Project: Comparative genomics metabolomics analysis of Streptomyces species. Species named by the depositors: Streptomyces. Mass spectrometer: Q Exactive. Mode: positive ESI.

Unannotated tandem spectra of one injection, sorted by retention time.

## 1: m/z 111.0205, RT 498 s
mass_to_charge = [78.999, 79.018, 83.050, 88.005, 93.070, 97.010, 100.012, 102.957, 106.015]
RelativeIntensity = [0.023, 0.029, 0.020, 1.000, 0.025, 0.496, 0.010, 0.012, 0.022]

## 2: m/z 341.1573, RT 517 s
mass_to_charge = [97.065, 139.037, 163.032, 164.040, 165.048, 197.078, 235.130, 253.141, 323.120, 341.158]
RelativeIntensity = [0.062, 0.032, 0.124, 0.167, 0.199, 0.258, 0.055, 0.192, 0.473, 1.000]

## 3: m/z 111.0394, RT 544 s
mass_to_charge = [78.999, 79.018, 83.050, 88.005, 93.070, 97.010, 100.011, 102.957, 106.015]
RelativeIntensity = [0.027, 0.015, 0.013, 1.000, 0.027, 0.454, 0.012, 0.011, 0.020]

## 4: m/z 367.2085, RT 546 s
mass_to_charge = [86.097, 123.042, 136.112, 148.042, 214.126, 232.136, 349.161, 349.199, 349.232, 367.209]
RelativeIntensity = [0.011, 0.014, 0.033, 0.055, 0.016, 0.516, 0.021, 0.026, 0.019, 1.000]

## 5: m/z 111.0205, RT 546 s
mass_to_charge = [78.999, 79.018, 83.050, 88.005, 93.070, 97.010, 100.011, 102.957, 106.015]
RelativeIntensity = [0.025, 0.019, 0.012, 1.000, 0.020, 0.452, 0.014, 0.011, 0.016]

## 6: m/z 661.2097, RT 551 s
mass_to_charge = [78.960, 144.003, 176.996, 180.040, 235.082, 253.131, 261.060, 279.072, 353.091]
RelativeIntensity = [0.073, 0.136, 0.020, 0.046, 0.011, 0.038, 0.011, 0.201, 1.000]

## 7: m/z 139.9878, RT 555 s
mass_to_charge = [74.097, 98.962, 98.985, 114.089, 116.972, 134.997, 139.989]
RelativeIntensity = [0.877, 0.041, 0.028, 0.096, 1.000, 0.015, 0.055]

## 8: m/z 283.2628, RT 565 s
mass_to_charge = [79.055, 81.071, 93.070, 95.086, 107.086, 109.102, 121.101, 209.078, 247.242, 283.262]
RelativeIntensity = [0.217, 0.510, 0.270, 0.788, 0.356, 0.369, 0.242, 0.254, 0.215, 1.000]

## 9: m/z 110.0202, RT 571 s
mass_to_charge = [71.941, 72.938, 74.998, 77.999, 87.005, 90.948, 96.010, 98.014]
RelativeIntensity = [0.017, 0.045, 0.026, 0.120, 1.000, 0.042, 0.069, 0.011]

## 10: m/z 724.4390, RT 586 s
mass_to_charge = [86.097, 87.100, 104.107, 125.000, 184.073, 185.077, 567.312, 607.343, 689.411, 707.428]
RelativeIntensity = [0.186, 0.024, 0.015, 0.115, 1.000, 0.162, 0.017, 0.013, 0.020, 0.017]

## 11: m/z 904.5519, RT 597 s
mass_to_charge = [71.074, 86.097, 93.071, 146.982, 299.806, 353.229, 721.487, 845.477, 883.131, 904.555]
RelativeIntensity = [0.095, 0.789, 0.037, 0.153, 0.035, 0.035, 1.000, 0.428, 0.037, 0.495]

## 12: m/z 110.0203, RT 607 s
mass_to_charge = [71.941, 72.938, 74.998, 77.999, 87.005, 90.948, 96.010, 98.014]
RelativeIntensity = [0.011, 0.044, 0.020, 0.125, 1.000, 0.041, 0.073, 0.011]

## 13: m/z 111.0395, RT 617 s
mass_to_charge = [78.999, 79.018, 87.005, 88.005, 97.010, 98.962, 100.012, 102.957, 106.015]
RelativeIntensity = [0.025, 0.010, 0.016, 1.000, 0.433, 0.010, 0.012, 0.011, 0.013]

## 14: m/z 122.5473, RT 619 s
mass_to_charge = [70.013, 79.018, 81.070, 88.024, 95.086, 100.025]
RelativeIntensity = [0.245, 1.000, 0.038, 0.315, 0.014, 0.014]

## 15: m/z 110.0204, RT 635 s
mass_to_charge = [71.941, 72.938, 74.998, 77.999, 87.005, 90.948, 96.010, 98.014, 99.014, 110.020]
RelativeIntensity = [0.014, 0.049, 0.017, 0.126, 1.000, 0.039, 0.068, 0.014, 0.011, 0.011]

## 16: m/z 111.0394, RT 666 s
mass_to_charge = [78.999, 87.005, 88.005, 97.010, 98.962, 100.011, 102.957, 106.015]
RelativeIntensity = [0.024, 0.016, 1.000, 0.437, 0.011, 0.017, 0.010, 0.015]

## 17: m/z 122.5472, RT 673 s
mass_to_charge = [70.013, 79.019, 81.070, 88.024, 95.086, 100.025]
RelativeIntensity = [0.233, 1.000, 0.021, 0.340, 0.012, 0.012]

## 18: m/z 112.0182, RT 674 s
mass_to_charge = [70.943, 79.997, 88.005, 88.953, 89.002, 97.010, 98.008, 100.011, 104.952, 107.013]
RelativeIntensity = [0.018, 0.025, 0.077, 0.011, 1.000, 0.034, 0.500, 0.027, 0.012, 0.026]

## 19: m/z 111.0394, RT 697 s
mass_to_charge = [78.999, 88.005, 97.010, 100.011, 102.957, 106.015]
RelativeIntensity = [0.023, 1.000, 0.448, 0.015, 0.010, 0.016]

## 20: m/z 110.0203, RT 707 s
mass_to_charge = [71.941, 72.938, 74.998, 77.999, 87.005, 90.948, 96.010, 98.014]
RelativeIntensity = [0.018, 0.043, 0.025, 0.119, 1.000, 0.042, 0.065, 0.016]

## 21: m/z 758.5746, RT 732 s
mass_to_charge = [71.074, 86.097, 95.086, 104.107, 113.060, 125.000, 184.074, 617.511, 671.523, 684.551]
RelativeIntensity = [0.013, 0.215, 0.012, 0.016, 0.015, 0.107, 1.000, 0.024, 0.102, 0.017]

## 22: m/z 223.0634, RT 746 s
mass_to_charge = [81.071, 83.086, 95.086, 107.086, 109.102, 121.102, 123.118, 135.117, 158.973, 223.063]
RelativeIntensity = [0.362, 0.245, 0.437, 0.387, 0.446, 0.334, 0.270, 0.328, 0.256, 1.000]

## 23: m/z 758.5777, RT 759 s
mass_to_charge = [71.074, 86.097, 104.107, 113.060, 125.000, 184.073, 617.512, 671.523, 684.553, 758.589]
RelativeIntensity = [0.013, 0.197, 0.014, 0.013, 0.111, 1.000, 0.019, 0.112, 0.016, 0.120]

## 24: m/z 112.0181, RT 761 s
mass_to_charge = [79.997, 88.005, 89.002, 97.010, 98.008, 100.011, 101.012, 104.952, 107.013, 112.018]
RelativeIntensity = [0.017, 0.078, 1.000, 0.032, 0.561, 0.025, 0.016, 0.012, 0.029, 0.011]

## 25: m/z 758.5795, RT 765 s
mass_to_charge = [86.097, 95.086, 104.107, 113.060, 125.000, 184.073, 617.513, 671.522, 684.553, 758.589]
RelativeIntensity = [0.191, 0.013, 0.016, 0.012, 0.108, 1.000, 0.020, 0.133, 0.020, 0.125]

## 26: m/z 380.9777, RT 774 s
mass_to_charge = [84.081, 112.076, 126.091, 168.985, 190.993, 194.964, 212.975, 291.171, 336.228, 380.978]
RelativeIntensity = [0.032, 0.031, 0.039, 0.053, 1.000, 0.083, 0.892, 0.047, 0.042, 0.300]

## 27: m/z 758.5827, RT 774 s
mass_to_charge = [81.071, 86.097, 95.086, 113.060, 125.000, 184.073, 617.512, 671.522, 684.556, 758.589]
RelativeIntensity = [0.014, 0.210, 0.020, 0.017, 0.117, 1.000, 0.028, 0.139, 0.022, 0.137]

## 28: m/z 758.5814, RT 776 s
mass_to_charge = [86.097, 95.086, 113.060, 125.000, 184.073, 415.284, 617.513, 671.523, 684.552, 758.589]
RelativeIntensity = [0.203, 0.017, 0.016, 0.111, 1.000, 0.015, 0.031, 0.145, 0.025, 0.148]

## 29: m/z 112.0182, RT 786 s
mass_to_charge = [79.997, 88.005, 89.002, 97.010, 98.008, 100.011, 101.011, 107.013, 112.019]
RelativeIntensity = [0.021, 0.066, 1.000, 0.042, 0.555, 0.021, 0.010, 0.034, 0.013]

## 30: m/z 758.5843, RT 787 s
mass_to_charge = [85.029, 86.097, 113.060, 125.000, 184.073, 415.283, 617.511, 671.523, 684.554, 758.589]
RelativeIntensity = [0.015, 0.190, 0.021, 0.105, 1.000, 0.017, 0.025, 0.155, 0.030, 0.147]

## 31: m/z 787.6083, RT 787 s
mass_to_charge = [71.074, 86.097, 87.100, 125.000, 184.073, 185.077, 186.078, 700.556, 713.587, 787.617]
RelativeIntensity = [0.014, 0.198, 0.039, 0.126, 1.000, 0.177, 0.059, 0.110, 0.023, 0.132]

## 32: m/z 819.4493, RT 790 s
mass_to_charge = [86.097, 119.011, 184.073, 185.042, 269.064, 281.062, 299.074, 343.061, 361.074, 819.447]
RelativeIntensity = [0.089, 0.058, 0.278, 0.079, 0.213, 0.092, 0.095, 0.100, 0.242, 1.000]

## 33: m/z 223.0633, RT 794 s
mass_to_charge = [81.070, 91.920, 93.070, 95.086, 107.086, 109.101, 121.101, 135.117, 139.111, 223.063]
RelativeIntensity = [0.178, 0.168, 0.222, 0.312, 0.255, 0.253, 0.293, 0.273, 0.169, 1.000]

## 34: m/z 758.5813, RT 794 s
mass_to_charge = [86.097, 95.086, 113.060, 125.000, 184.073, 415.280, 617.513, 671.522, 684.555, 758.588]
RelativeIntensity = [0.195, 0.014, 0.025, 0.110, 1.000, 0.020, 0.027, 0.183, 0.032, 0.194]

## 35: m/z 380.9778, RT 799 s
mass_to_charge = [126.092, 168.985, 190.993, 194.964, 209.078, 212.975, 234.112, 291.170, 336.229, 380.978]
RelativeIntensity = [0.032, 0.052, 1.000, 0.109, 0.029, 0.935, 0.037, 0.060, 0.054, 0.309]

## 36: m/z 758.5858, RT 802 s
mass_to_charge = [85.029, 86.097, 113.060, 125.000, 184.073, 415.282, 617.512, 671.522, 684.554, 758.590]
RelativeIntensity = [0.020, 0.206, 0.031, 0.116, 1.000, 0.019, 0.022, 0.217, 0.052, 0.243]

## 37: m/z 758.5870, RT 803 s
mass_to_charge = [86.097, 104.108, 113.060, 125.000, 184.073, 415.283, 617.512, 671.522, 684.552, 758.590]
RelativeIntensity = [0.201, 0.019, 0.031, 0.116, 1.000, 0.021, 0.022, 0.261, 0.047, 0.247]

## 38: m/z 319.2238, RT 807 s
mass_to_charge = [83.087, 95.086, 107.086, 121.102, 136.113, 149.133, 184.889, 184.980, 263.163, 303.158]
RelativeIntensity = [0.505, 0.914, 0.509, 0.411, 0.558, 0.463, 0.798, 1.000, 0.703, 0.398]

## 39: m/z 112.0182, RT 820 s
mass_to_charge = [79.997, 88.005, 89.003, 97.010, 98.008, 100.012, 101.011, 104.952, 107.013, 112.018]
RelativeIntensity = [0.019, 0.075, 1.000, 0.044, 0.588, 0.022, 0.016, 0.011, 0.030, 0.019]

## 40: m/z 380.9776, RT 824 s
mass_to_charge = [112.076, 168.985, 190.993, 194.964, 212.975, 234.113, 234.956, 291.170, 336.228, 380.978]
RelativeIntensity = [0.026, 0.042, 1.000, 0.105, 0.930, 0.023, 0.024, 0.034, 0.034, 0.292]

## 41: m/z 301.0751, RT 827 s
mass_to_charge = [89.020, 123.042, 136.112, 181.083, 273.232, 301.075]
RelativeIntensity = [0.055, 0.163, 0.081, 0.069, 0.095, 1.000]

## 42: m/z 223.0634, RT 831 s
mass_to_charge = [81.071, 97.065, 107.086, 121.102, 123.081, 123.118, 163.075, 165.090, 205.161, 223.063]
RelativeIntensity = [0.204, 0.208, 0.223, 0.311, 0.388, 0.231, 0.243, 0.227, 0.224, 1.000]

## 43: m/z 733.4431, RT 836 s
mass_to_charge = [79.055, 91.924, 93.071, 123.042, 211.094, 227.127, 237.110, 443.349, 535.841, 717.446]
RelativeIntensity = [0.710, 0.958, 0.655, 1.000, 0.644, 0.704, 0.656, 0.590, 0.621, 0.713]

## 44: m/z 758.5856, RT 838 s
mass_to_charge = [85.029, 86.097, 113.060, 125.000, 184.073, 391.282, 415.281, 671.523, 684.550, 758.590]
RelativeIntensity = [0.020, 0.201, 0.044, 0.112, 1.000, 0.018, 0.026, 0.273, 0.066, 0.286]

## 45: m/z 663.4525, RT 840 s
mass_to_charge = [147.117, 184.074, 251.047, 327.078, 383.141, 439.203, 495.266, 551.328, 607.391, 663.451]
RelativeIntensity = [0.049, 0.091, 0.105, 1.000, 0.580, 0.782, 0.981, 0.859, 0.585, 0.197]

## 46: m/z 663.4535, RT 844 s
mass_to_charge = [147.117, 184.074, 251.046, 327.078, 383.140, 439.203, 495.266, 551.328, 607.391, 663.454]
RelativeIntensity = [0.049, 0.044, 0.102, 1.000, 0.555, 0.749, 0.995, 0.809, 0.559, 0.133]

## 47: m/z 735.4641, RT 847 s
mass_to_charge = [81.070, 87.045, 95.086, 144.102, 162.112, 236.149, 456.367, 474.379, 480.368, 498.379]
RelativeIntensity = [0.043, 0.032, 0.049, 0.170, 0.056, 1.000, 0.116, 0.219, 0.048, 0.061]

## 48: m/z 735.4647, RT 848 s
mass_to_charge = [81.070, 87.045, 95.086, 144.102, 162.113, 236.149, 456.368, 474.379, 480.368, 498.378]
RelativeIntensity = [0.037, 0.031, 0.029, 0.168, 0.052, 1.000, 0.141, 0.217, 0.070, 0.068]

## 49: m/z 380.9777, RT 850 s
mass_to_charge = [147.003, 168.984, 190.993, 194.964, 209.078, 212.975, 234.956, 291.170, 336.229, 380.978]
RelativeIntensity = [0.027, 0.041, 1.000, 0.071, 0.027, 0.929, 0.025, 0.031, 0.039, 0.333]

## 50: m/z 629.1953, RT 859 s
mass_to_charge = [73.047, 91.058, 223.064, 225.043, 285.010, 286.010, 299.062, 300.062, 355.070, 356.070]
RelativeIntensity = [0.279, 1.000, 0.268, 0.354, 0.325, 0.253, 0.270, 0.246, 0.349, 0.540]

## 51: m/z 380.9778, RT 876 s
mass_to_charge = [91.055, 109.101, 123.042, 168.985, 190.993, 194.964, 209.079, 212.954, 212.975, 380.978]
RelativeIntensity = [0.040, 0.043, 0.044, 0.068, 0.994, 0.083, 0.047, 0.047, 1.000, 0.346]

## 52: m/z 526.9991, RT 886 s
mass_to_charge = [123.042, 123.080, 168.985, 190.993, 194.965, 212.975, 378.924, 380.978, 453.464, 462.232]
RelativeIntensity = [0.076, 0.037, 0.065, 0.918, 0.098, 0.865, 0.033, 1.000, 0.038, 0.033]

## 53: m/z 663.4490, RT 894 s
mass_to_charge = [95.086, 123.042, 251.047, 327.078, 383.140, 439.202, 495.267, 551.329, 607.392, 663.448]
RelativeIntensity = [0.079, 0.137, 0.066, 1.000, 0.586, 0.676, 0.998, 0.678, 0.620, 0.698]

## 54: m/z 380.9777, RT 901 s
mass_to_charge = [123.042, 147.003, 168.985, 190.993, 194.964, 209.079, 212.975, 234.957, 252.968, 380.978]
RelativeIntensity = [0.016, 0.026, 0.047, 1.000, 0.087, 0.022, 0.908, 0.022, 0.016, 0.325]

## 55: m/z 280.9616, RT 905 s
mass_to_charge = [107.086, 109.101, 121.101, 123.081, 168.985, 194.964, 212.975, 221.064, 223.094, 223.131]
RelativeIntensity = [0.059, 0.026, 0.028, 0.031, 0.062, 0.060, 1.000, 0.026, 0.068, 0.023]

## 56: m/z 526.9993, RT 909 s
mass_to_charge = [123.042, 147.003, 168.985, 179.068, 190.993, 194.965, 209.079, 212.975, 234.956, 380.978]
RelativeIntensity = [0.040, 0.019, 0.051, 0.019, 0.977, 0.081, 0.027, 0.898, 0.030, 1.000]

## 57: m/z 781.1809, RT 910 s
mass_to_charge = [73.047, 91.058, 167.056, 184.059, 287.007, 300.061, 301.060, 356.073, 566.757, 781.188]
RelativeIntensity = [0.087, 0.311, 0.071, 0.062, 0.089, 0.065, 0.125, 0.078, 0.062, 1.000]

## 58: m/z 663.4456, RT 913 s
mass_to_charge = [123.042, 181.084, 212.976, 327.078, 383.141, 439.204, 495.267, 551.331, 607.392, 663.449]
RelativeIntensity = [0.100, 0.105, 0.108, 0.716, 0.492, 0.539, 0.625, 0.636, 0.403, 1.000]

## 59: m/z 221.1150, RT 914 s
mass_to_charge = [95.086, 123.081, 152.007, 163.112, 179.892, 221.115]
RelativeIntensity = [0.058, 0.108, 0.052, 0.126, 0.048, 1.000]

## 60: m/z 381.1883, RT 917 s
mass_to_charge = [123.042, 147.003, 168.985, 190.993, 194.964, 195.099, 209.078, 212.975, 234.957, 381.189]
RelativeIntensity = [0.017, 0.023, 0.067, 1.000, 0.105, 0.013, 0.020, 0.905, 0.020, 0.063]

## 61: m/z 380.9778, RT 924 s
mass_to_charge = [123.042, 144.987, 147.003, 168.985, 190.993, 194.964, 209.079, 212.975, 234.957, 380.978]
RelativeIntensity = [0.021, 0.018, 0.021, 0.058, 1.000, 0.089, 0.019, 1.000, 0.022, 0.339]

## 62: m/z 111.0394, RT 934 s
mass_to_charge = [78.999, 79.018, 87.005, 88.005, 97.010, 98.962, 100.012, 102.957]
RelativeIntensity = [0.029, 0.015, 0.019, 1.000, 0.383, 0.011, 0.015, 0.011]

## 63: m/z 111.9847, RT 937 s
mass_to_charge = [70.942, 79.997, 88.005, 88.953, 89.002, 97.010, 98.008, 100.011, 106.963, 107.013]
RelativeIntensity = [0.060, 0.019, 0.081, 0.044, 1.000, 0.042, 0.502, 0.022, 0.017, 0.024]

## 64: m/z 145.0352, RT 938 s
mass_to_charge = [78.998, 87.008, 97.008, 99.044, 100.076, 104.009, 121.966, 122.019, 127.039, 145.035]
RelativeIntensity = [0.019, 0.023, 0.140, 0.069, 0.014, 0.017, 0.237, 1.000, 0.034, 0.053]

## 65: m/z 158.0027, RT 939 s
mass_to_charge = [74.938, 75.936, 78.998, 97.008, 106.992, 115.964, 116.961, 125.003, 134.972, 148.019]
RelativeIntensity = [0.046, 0.050, 0.072, 0.571, 0.275, 0.053, 0.042, 1.000, 0.110, 0.056]

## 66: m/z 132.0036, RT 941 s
mass_to_charge = [72.938, 88.005, 89.002, 90.948, 97.010, 98.008, 99.004, 115.964, 117.960, 122.019]
RelativeIntensity = [0.177, 1.000, 0.708, 0.123, 0.611, 0.386, 0.263, 0.274, 0.165, 0.513]

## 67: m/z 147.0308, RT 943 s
mass_to_charge = [78.998, 97.008, 105.954, 119.050, 122.019, 123.965, 124.015, 142.025, 147.031]
RelativeIntensity = [0.012, 0.096, 0.015, 0.014, 0.059, 0.196, 1.000, 0.253, 0.088]

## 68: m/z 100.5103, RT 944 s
mass_to_charge = [72.045, 73.029, 76.934, 79.997, 83.050, 88.005, 89.002, 94.944, 97.010, 98.008]
RelativeIntensity = [0.023, 0.016, 0.026, 0.025, 0.035, 0.030, 1.000, 0.020, 0.015, 0.589]

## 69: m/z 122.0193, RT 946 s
mass_to_charge = [70.013, 79.018, 88.024, 97.008, 97.029, 122.019]
RelativeIntensity = [0.219, 1.000, 0.369, 0.041, 0.011, 0.151]

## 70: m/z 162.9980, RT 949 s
mass_to_charge = [80.931, 80.946, 98.956, 116.967, 117.055, 121.957, 122.019, 138.034, 139.982, 140.030]
RelativeIntensity = [0.033, 0.190, 0.036, 0.717, 0.026, 0.088, 0.027, 0.031, 1.000, 0.365]

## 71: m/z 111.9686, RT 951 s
mass_to_charge = [70.942, 88.005, 88.953, 89.002, 97.010, 98.008, 100.011, 106.963, 107.013, 111.969]
RelativeIntensity = [0.157, 0.086, 0.119, 1.000, 0.049, 0.571, 0.029, 0.044, 0.022, 0.026]

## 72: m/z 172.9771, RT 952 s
mass_to_charge = [72.938, 90.948, 107.951, 122.019, 125.961, 131.968, 148.977, 149.979, 150.014, 167.971]
RelativeIntensity = [0.397, 0.472, 0.300, 0.842, 0.585, 0.302, 0.769, 1.000, 0.881, 0.295]

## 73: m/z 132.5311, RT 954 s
mass_to_charge = [71.930, 72.938, 89.003, 90.948, 98.008, 99.004, 113.964, 117.960, 122.020, 125.961]
RelativeIntensity = [0.179, 0.463, 1.000, 0.275, 0.663, 0.177, 0.215, 0.263, 0.340, 0.284]

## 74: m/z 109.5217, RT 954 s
mass_to_charge = [72.938, 74.998, 77.999, 81.034, 86.007, 87.005, 90.948, 96.010]
RelativeIntensity = [0.038, 0.013, 0.106, 0.032, 0.044, 1.000, 0.038, 0.077]

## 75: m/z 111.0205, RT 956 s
mass_to_charge = [78.999, 79.019, 83.050, 87.005, 88.005, 97.010, 98.962, 100.011, 102.956, 106.015]
RelativeIntensity = [0.020, 0.051, 0.016, 0.027, 1.000, 0.525, 0.011, 0.011, 0.013, 0.022]

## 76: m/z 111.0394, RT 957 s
mass_to_charge = [78.999, 79.019, 83.050, 87.005, 88.005, 97.010, 100.011, 106.015]
RelativeIntensity = [0.021, 0.046, 0.016, 0.029, 1.000, 0.512, 0.013, 0.024]

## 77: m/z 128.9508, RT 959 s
mass_to_charge = [70.942, 83.050, 85.007, 86.007, 87.945, 88.953, 101.071, 105.956, 123.966, 128.951]
RelativeIntensity = [0.171, 0.035, 0.146, 0.055, 0.251, 0.104, 0.171, 0.599, 1.000, 0.119]

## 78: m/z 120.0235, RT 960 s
mass_to_charge = [78.931, 78.998, 96.942, 96.996, 97.008, 102.013, 102.092, 114.952, 115.006, 120.024]
RelativeIntensity = [0.124, 0.097, 0.087, 0.375, 0.840, 0.062, 0.065, 0.039, 0.064, 1.000]

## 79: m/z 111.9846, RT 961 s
mass_to_charge = [70.942, 79.997, 88.005, 88.953, 89.002, 97.010, 98.008, 100.012, 106.963, 107.013]
RelativeIntensity = [0.290, 0.021, 0.077, 0.210, 1.000, 0.038, 0.590, 0.026, 0.082, 0.025]
